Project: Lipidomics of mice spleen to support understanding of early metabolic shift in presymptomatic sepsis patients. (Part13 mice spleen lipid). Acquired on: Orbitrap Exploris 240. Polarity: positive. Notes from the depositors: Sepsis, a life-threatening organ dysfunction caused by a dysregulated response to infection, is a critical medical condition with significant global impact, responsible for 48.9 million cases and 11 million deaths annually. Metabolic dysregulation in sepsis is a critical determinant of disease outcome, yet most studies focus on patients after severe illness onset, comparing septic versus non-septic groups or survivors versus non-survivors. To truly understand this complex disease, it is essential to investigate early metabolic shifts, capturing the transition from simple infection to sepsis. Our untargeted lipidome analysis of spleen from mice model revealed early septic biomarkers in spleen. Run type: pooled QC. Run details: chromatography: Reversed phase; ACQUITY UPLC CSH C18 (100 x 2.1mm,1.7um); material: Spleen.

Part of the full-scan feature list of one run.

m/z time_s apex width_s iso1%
429.089 207 6.2e6 3 36
670.242 207 6.2e6 5 57
684.257 207 4.6e6 4 66
447.099 207 2.6e6 4 42
415.036 207 1.8e6 4 37
300.061 207 1.7e6 5 -
566.176 207 8.6e5 4 42
203.086 207 7.9e5 5 -
612.168 207 5.4e6 4 59
202.078 207 4.2e6 5 9
503.107 207 3.7e6 3 45
523.096 207 3.2e6 3 47
579.105 207 1.9e6 3 53
563.074 207 1.9e6 3 58
697.099 207 7.2e5 5 60
227.022 207 6.2e5 4 -
672.218 208 5.3e6 4 69
686.233 208 2.6e6 4 67
640.231 208 1.8e6 3 63
475.003 208 1.3e6 3 37
657.192 208 9.2e5 3 -
690.161 208 9.2e5 3 49
644.188 208 6.1e5 3 57
674.286 209 7.5e5 3 -
671.135 210 1.3e6 4 67
224.128 210 7.1e5 32 -
717.193 210 7.0e5 4 -
653.127 211 1.1e6 3 62
716.193 211 9.4e5 4 -
512.467 211 6.4e5 4 32
558.406 211 5.5e5 3 39
718.170 211 1.2e6 3 65
806.243 211 7.9e5 4 76
695.096 211 5.6e5 3 51
690.139 212 5.1e6 3 64
746.203 212 1.1e6 3 61
732.186 212 5.2e5 3 61
896.221 213 8.5e5 5 62
841.158 213 6.2e5 3 77
546.407 213 2.9e6 4 46
